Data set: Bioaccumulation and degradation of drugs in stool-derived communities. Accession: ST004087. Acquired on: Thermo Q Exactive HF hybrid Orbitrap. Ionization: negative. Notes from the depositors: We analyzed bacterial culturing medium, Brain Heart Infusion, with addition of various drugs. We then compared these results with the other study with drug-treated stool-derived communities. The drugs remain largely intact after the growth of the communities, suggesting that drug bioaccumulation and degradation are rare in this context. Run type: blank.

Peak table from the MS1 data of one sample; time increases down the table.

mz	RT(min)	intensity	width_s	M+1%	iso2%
102.9328	2.63	2.8e4	3	-	-
197.8894	2.63	2.6e4	5	-	-
163.9282	2.63	2.4e4	3	-	-
371.8835	2.63	2.0e4	3	-	-
132.8671	2.64	1.9e5	6	-	-
134.8645	2.64	1.1e5	6	-	-
303.8963	2.64	4.0e4	3	-	-
210.8837	2.64	3.0e4	3	-	-
129.0298	2.64	3.0e4	2	-	-
386.8415	2.64	1.4e5	4	14	47
351.8678	2.64	4.5e4	4	-	-
372.8082	2.64	4.2e4	12	-	-
218.8532	2.64	3.2e4	3	-	-
410.8242	2.64	2.9e4	3	-	-
257.0055	2.64	2.1e4	6	-	-
192.9330	2.64	2.1e4	4	-	-
294.8310	2.65	9.0e4	5	-	-
140.9853	2.65	8.9e4	3	-	-
68.0132	2.65	3.7e4	11	-	-
190.9785	2.65	3.3e4	4	-	-
317.8302	2.65	3.3e4	3	-	-
196.8768	2.65	2.0e4	3	-	-
144.9548	2.65	3.0e4	10	-	-
194.9108	2.65	2.4e4	7	-	-
207.0082	2.65	2.1e4	3	-	-
202.9286	2.66	8.0e4	27	-	-
240.8708	2.66	7.4e4	13	-	-
175.9807	2.66	3.3e4	19	-	-
301.0121	2.66	3.2e4	13	-	-
190.8880	2.66	2.8e4	8	-	-
339.0086	2.66	2.1e4	8	-	-
84.9378	2.66	2.0e4	3	-	-
372.9646	2.67	2.0e5	3	-	-
186.9335	2.67	2.0e5	3	-	-
157.9306	2.67	1.5e5	3	-	-
185.9469	2.67	1.5e5	3	-	-
202.9971	2.67	1.0e5	4	-	-
269.9699	2.67	1.0e5	2	-	-
234.9940	2.67	1.0e5	2	-	-
440.9521	2.67	9.6e4	3	-	-
192.9993	2.67	9.0e4	3	-	-
142.9433	2.67	8.4e4	3	-	-
421.0262	2.67	8.4e4	2	-	-
274.8913	2.67	7.6e4	5	-	-
249.9422	2.67	7.3e4	3	-	-
185.0063	2.67	7.0e4	3	-	-
147.0292	2.67	6.6e4	4	-	-
306.9775	2.67	6.4e4	3	-	-
217.0127	2.67	6.2e4	3	-	-
234.8720	2.67	6.0e4	16	-	-
240.9852	2.67	5.7e4	3	-	-
159.9386	2.67	4.8e4	11	-	-
235.9084	2.67	4.7e4	7	-	-
228.9577	2.67	4.3e4	2	-	-
159.0461	2.67	3.8e4	2	-	-
113.3231	2.67	3.4e4	2	-	-
208.9732	2.67	3.3e4	4	-	-
158.9385	2.67	3.2e4	4	-	-
239.8713	2.67	3.2e4	9	-	-
323.0139	2.67	3.1e4	24	-	-
133.0136	2.67	3.1e4	3	-	-
394.9204	2.67	2.9e4	2	-	-
200.8508	2.67	2.7e4	5	-	-
122.9747	2.67	2.7e4	8	-	-
112.6480	2.67	2.6e4	3	-	-
322.9141	2.67	2.0e4	5	-	-
353.0383	2.67	1.8e5	2	-	-
226.9605	2.67	1.6e5	2	-	-
190.9837	2.67	1.6e5	2	-	-
179.0557	2.67	1.3e5	4	-	-
135.0292	2.67	1.3e5	3	-	-
287.0467	2.67	1.1e5	2	-	-
149.0070	2.67	9.7e4	3	-	-
355.0339	2.67	8.3e4	2	-	-
146.9936	2.67	7.5e4	2	-	-
143.9513	2.67	7.4e4	3	-	-
351.0382	2.67	6.8e4	2	-	-
237.8711	2.67	6.8e4	9	-	-
221.9028	2.67	6.7e4	3	-	-
382.9201	2.67	6.5e4	2	-	-
203.9365	2.67	5.4e4	4	-	-
345.9804	2.67	5.3e4	2	-	-
331.9700	2.67	5.2e4	2	-	-
235.9816	2.67	4.2e4	2	-	-
288.9613	2.67	4.2e4	2	-	-
188.9977	2.67	3.6e4	7	-	-
156.0296	2.67	3.5e4	3	-	-
103.9194	2.67	3.3e4	6	-	-
508.9393	2.67	3.2e4	3	-	-
111.0073	2.67	3.1e4	7	-	-
287.0327	2.67	3.1e4	4	-	-
224.9891	2.67	3.1e4	4	-	-
353.0249	2.67	3.0e4	10	-	-
92.9275	2.67	2.9e4	5	-	-
112.0397	2.67	2.9e4	4	-	-
103.9362	2.67	2.8e4	7	-	-
214.8590	2.67	2.6e4	6	-	-
224.9990	2.67	2.5e4	13	-	-
257.8567	2.68	7.7e4	12	-	-
316.9093	2.68	6.0e4	13	-	-
210.9688	2.68	4.6e4	5	-	-
192.9840	2.68	4.6e4	3	-	-
103.0028	2.68	4.4e4	3	-	-
463.9157	2.68	4.1e4	2	-	-
238.9128	2.68	3.5e4	7	-	-
255.0263	2.68	3.1e4	11	-	-
208.9943	2.68	2.9e4	2	-	-
205.0291	2.68	2.9e4	2	-	-
152.0346	2.68	2.9e4	15	-	-
208.9343	2.68	2.8e4	4	-	-
161.9348	2.68	2.5e4	7	-	-
115.0028	2.68	2.2e4	7	-	-
165.0222	2.68	2.1e4	5	-	-
100.9144	2.69	6.1e4	8	-	-
171.9465	2.69	3.9e4	7	-	-
132.8995	2.69	3.6e4	9	-	-
253.9797	2.69	3.4e4	3	-	-
102.9370	2.69	2.7e4	4	-	-
172.9408	2.69	2.5e4	10	-	-
321.0178	2.69	2.3e4	4	-	-
160.9349	2.69	1.4e5	17	-	-
152.9963	2.69	3.7e4	10	-	-
289.0120	2.69	3.4e4	24	-	-
119.9068	2.70	6.2e4	14	-	-
337.0297	2.70	2.9e4	10	-	-
148.9385	2.70	2.8e4	1	-	-
229.9160	2.70	2.6e4	5	-	-
307.8563	2.70	2.0e4	3	-	-
284.8415	2.70	2.0e4	3	-	-
112.9638	2.70	2.0e5	1	-	-
91.0196	2.70	6.0e4	2	-	-
155.8650	2.70	2.8e4	6	-	-
404.8465	2.71	3.6e4	6	-	-
485.8425	2.71	3.2e4	5	-	-
217.0465	2.71	2.9e4	2	-	-
150.0013	2.71	2.7e4	10	-	-
147.9384	2.71	2.7e4	12	-	-
147.9414	2.71	2.4e4	6	-	-
385.8738	2.71	5.5e4	8	-	-
174.8867	2.71	5.0e4	14	-	-
142.9808	2.71	5.0e4	3	-	-
280.8985	2.71	2.8e4	7	-	-
110.0239	2.71	2.5e4	2	-	-
172.8674	2.72	3.5e4	12	-	-
192.8998	2.72	3.4e4	15	-	-
162.9306	2.72	3.3e4	17	-	-
247.0013	2.72	2.2e4	6	-	-
201.9059	2.73	8.8e4	14	-	-
328.9041	2.73	8.6e4	6	-	-
231.8643	2.73	7.1e4	4	-	-
462.8788	2.73	3.3e4	7	-	-
174.8635	2.73	2.9e4	5	-	-
350.8685	2.73	2.8e4	6	-	-
137.8974	2.73	2.8e4	6	-	-
209.9187	2.73	2.6e4	5	-	-
260.9164	2.73	1.1e5	6	-	-
161.9130	2.73	5.5e4	10	-	-
316.8746	2.73	4.8e4	18	-	-
126.8802	2.73	3.4e4	13	-	-
121.9433	2.73	3.3e4	19	-	-
190.8795	2.73	3.2e4	10	-	-
390.8380	2.73	2.7e4	4	-	-
231.8847	2.73	2.3e4	4	-	-
185.9156	2.73	2.2e4	5	-	-
353.8962	2.73	2.2e4	3	-	-
216.8766	2.73	2.1e4	4	-	-
119.9462	2.74	8.8e4	14	-	-
339.8384	2.74	6.0e4	9	-	-
325.8623	2.74	5.4e4	6	-	-
275.9061	2.74	3.8e4	7	-	-
200.8585	2.74	3.3e4	6	-	-
89.9248	2.74	3.0e4	6	-	-
387.8437	2.74	2.2e4	3	-	-
91.0187	2.74	9.2e4	9	-	-
417.8550	2.74	8.2e4	6	-	-
349.8674	2.75	1.9e5	12	-	-
240.9109	2.75	1.7e5	7	-	-
163.8968	2.75	1.1e5	7	-	-
231.8698	2.75	7.2e4	2	-	-
388.8419	2.75	6.6e4	6	-	-
317.8304	2.75	5.4e4	6	-	-
351.8677	2.75	4.8e4	6	-	-
142.9811	2.75	4.5e4	7	-	-
262.9118	2.75	4.3e4	6	-	-
98.9060	2.75	3.5e4	5	-	-
290.8540	2.75	3.3e4	8	-	-
474.8342	2.75	3.3e4	5	-	-
384.8620	2.75	2.8e4	6	-	-
250.8846	2.75	2.6e4	3	-	-
225.8972	2.75	2.4e4	3	-	-
283.0215	2.75	2.1e4	3	-	-
187.9286	2.75	2.0e4	4	-	-
367.9067	2.75	1.5e5	15	-	-
207.9184	2.75	1.1e5	7	-	-
215.8766	2.75	1.1e5	12	-	-
408.8236	2.75	9.4e4	6	31	31
294.8310	2.75	9.1e4	7	-	-
90.9876	2.75	8.0e4	1	-	-
303.8961	2.75	4.8e4	6	-	-
396.8915	2.75	4.1e4	5	-	-
